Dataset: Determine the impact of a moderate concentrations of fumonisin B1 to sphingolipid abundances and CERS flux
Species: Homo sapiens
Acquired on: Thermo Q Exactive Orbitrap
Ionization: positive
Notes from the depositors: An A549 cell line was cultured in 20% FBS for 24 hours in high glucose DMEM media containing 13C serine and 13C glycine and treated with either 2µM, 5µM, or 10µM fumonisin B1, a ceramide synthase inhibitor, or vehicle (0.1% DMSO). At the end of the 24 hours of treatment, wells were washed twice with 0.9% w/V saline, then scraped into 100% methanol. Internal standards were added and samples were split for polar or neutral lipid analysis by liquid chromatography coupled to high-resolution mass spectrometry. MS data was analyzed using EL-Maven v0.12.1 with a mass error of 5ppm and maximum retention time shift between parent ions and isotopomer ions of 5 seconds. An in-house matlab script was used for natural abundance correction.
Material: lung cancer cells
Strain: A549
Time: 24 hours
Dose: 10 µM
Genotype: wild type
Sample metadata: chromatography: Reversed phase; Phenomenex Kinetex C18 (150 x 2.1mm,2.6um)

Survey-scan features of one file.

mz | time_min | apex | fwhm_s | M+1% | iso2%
1560.195 | 12.10 | 1.9e6 | 12 | 91 | 62
810.601 | 12.11 | 2.0e8 | 6 | 50 | -
1514.108 | 12.11 | 8.3e6 | 5 | 76 | 65
1554.147 | 12.11 | 7.5e6 | 6 | 119 | -
1621.200 | 12.11 | 3.3e6 | 7 | 97 | 54
1528.131 | 12.11 | 3.3e6 | 5 | 100 | -
788.333 | 12.12 | 2.1e6 | 5 | 39 | -
1494.088 | 12.12 | 1.9e6 | 5 | 94 | -
770.561 | 12.12 | 1.6e8 | 5 | 44 | 10
768.555 | 12.12 | 1.4e8 | 5 | 56 | -
1512.098 | 12.12 | 4.3e6 | 5 | 87 | -
1578.147 | 12.12 | 3.3e6 | 5 | 131 | -
1520.100 | 12.12 | 2.7e6 | 5 | 73 | 48
1504.173 | 12.12 | 1.9e6 | 4 | 74 | -
627.535 | 12.13 | 3.7e7 | 5 | 41 | 9
1538.108 | 12.13 | 1.5e7 | 4 | 86 | 81
1536.099 | 12.13 | 5.6e6 | 4 | 114 | -
792.541 | 12.13 | 3.7e6 | 6 | 45 | -
791.539 | 12.13 | 2.2e6 | 6 | - | -
758.607 | 12.13 | 2.2e6 | 9 | 50 | -
718.575 | 12.14 | 3.7e7 | 6 | 45 | -
738.544 | 12.16 | 7.7e6 | 5 | 50 | 39
790.536 | 12.16 | 4.1e6 | 7 | - | -
676.528 | 12.16 | 1.7e6 | 5 | 67 | 58
494.566 | 12.17 | 2.8e6 | 5 | 46 | -
537.536 | 12.18 | 6.8e6 | 5 | 42 | 6
824.617 | 12.18 | 4.3e6 | 10 | 61 | -
720.591 | 12.19 | 6.9e7 | 5 | 48 | 10
858.599 | 12.19 | 2.4e6 | 6 | 52 | -
836.617 | 12.19 | 5.6e7 | 6 | 56 | 13
742.573 | 12.19 | 3.2e6 | 5 | 42 | -
738.625 | 12.20 | 9.0e6 | 5 | 48 | 13
782.607 | 12.20 | 2.0e6 | 7 | 47 | 16
774.602 | 12.21 | 1.2e8 | 6 | 48 | 13
779.633 | 12.21 | 1.2e8 | 5 | 48 | 12
794.571 | 12.21 | 1.1e7 | 5 | 50 | -
732.555 | 12.21 | 1.0e7 | 6 | 49 | 41
796.579 | 12.21 | 9.4e6 | 6 | 38 | 7
778.627 | 12.21 | 3.8e6 | 5 | - | -
653.551 | 12.21 | 1.8e6 | 5 | 47 | -
737.586 | 12.22 | 1.8e7 | 5 | 47 | 12
726.544 | 12.22 | 1.6e7 | 5 | 44 | 29
596.567 | 12.22 | 3.4e6 | 5 | 53 | -
591.535 | 12.22 | 2.8e6 | 5 | 39 | 12
851.630 | 12.24 | 1.9e6 | 6 | 59 | -
809.654 | 12.24 | 1.8e6 | 7 | - | -
744.591 | 12.25 | 7.6e7 | 6 | 46 | -
829.649 | 12.25 | 3.6e7 | 6 | 51 | 13
766.574 | 12.25 | 4.4e6 | 6 | 49 | -
561.525 | 12.25 | 5.8e6 | 5 | 39 | 8
702.544 | 12.26 | 7.5e7 | 5 | 44 | 25
1736.613 | 12.26 | 1.4e7 | 4 | 66 | 23
575.541 | 12.26 | 6.7e6 | 4 | 41 | 10
1404.082 | 12.26 | 2.9e6 | 3 | 66 | 79
332.321 | 12.26 | 2.3e6 | 4 | 22 | -
882.278 | 12.27 | 1.9e7 | 5 | 30 | 6
1719.587 | 12.27 | 1.2e7 | 4 | 70 | 25
920.354 | 12.27 | 1.2e7 | 4 | 42 | 7
540.504 | 12.27 | 8.7e6 | 5 | 32 | 9
1741.568 | 12.27 | 5.3e6 | 4 | 70 | 23
898.252 | 12.27 | 2.6e6 | 5 | 33 | -
580.496 | 12.27 | 2.6e6 | 4 | 29 | -
1448.143 | 12.27 | 1.8e6 | 5 | 95 | 63
860.296 | 12.28 | 2.8e8 | 4 | 34 | 5
877.323 | 12.28 | 1.4e8 | 4 | 34 | 5
862.633 | 12.29 | 1.4e7 | 8 | 57 | 18
764.640 | 12.29 | 9.3e6 | 5 | 55 | 16
746.607 | 12.30 | 2.1e8 | 6 | 47 | 11
706.567 | 12.30 | 2.1e6 | 5 | 49 | -
768.589 | 12.31 | 1.3e7 | 6 | 47 | -
822.599 | 12.31 | 2.3e6 | 7 | 62 | -
732.591 | 12.31 | 2.1e6 | 7 | 39 | -
812.617 | 12.32 | 8.8e7 | 12 | 52 | 14
800.617 | 12.32 | 3.5e7 | 7 | 50 | 13
684.204 | 12.32 | 1.7e7 | 4 | 47 | 38
758.570 | 12.32 | 6.2e6 | 6 | 50 | -
818.607 | 12.32 | 4.6e6 | 6 | 49 | -
773.580 | 12.32 | 4.4e6 | 6 | - | -
776.560 | 12.34 | 2.3e7 | 4 | 47 | 44
770.607 | 12.34 | 2.2e7 | 7 | 48 | -
759.638 | 12.34 | 7.5e6 | 5 | 47 | 54
728.560 | 12.35 | 2.0e7 | 7 | 45 | 36
896.294 | 12.35 | 2.5e6 | 4 | 31 | -
1508.200 | 12.35 | 1.8e6 | 5 | 100 | 50
874.312 | 12.36 | 3.9e7 | 5 | 33 | 6
784.584 | 12.36 | 1.1e7 | 6 | 46 | -
891.339 | 12.36 | 1.1e7 | 5 | 43 | 7
734.607 | 12.36 | 2.8e6 | 5 | 47 | 14
721.508 | 12.36 | 2.7e6 | 6 | 42 | -
663.455 | 12.37 | 4.4e8 | 5 | 47 | 11
762.601 | 12.37 | 2.2e8 | 5 | 47 | 12
607.392 | 12.37 | 3.5e7 | 5 | 37 | 7
685.436 | 12.37 | 1.1e7 | 5 | 44 | 11
551.329 | 12.37 | 1.1e7 | 5 | 37 | 7
495.266 | 12.37 | 7.1e6 | 4 | 31 | 8
720.555 | 12.37 | 4.6e6 | 5 | 46 | 68
1425.049 | 12.37 | 3.8e6 | 4 | 85 | 44
1347.884 | 12.37 | 3.0e6 | 4 | 113 | 50
1524.195 | 12.37 | 2.3e6 | 4 | 84 | 43
439.204 | 12.37 | 2.2e6 | 5 | 37 | -
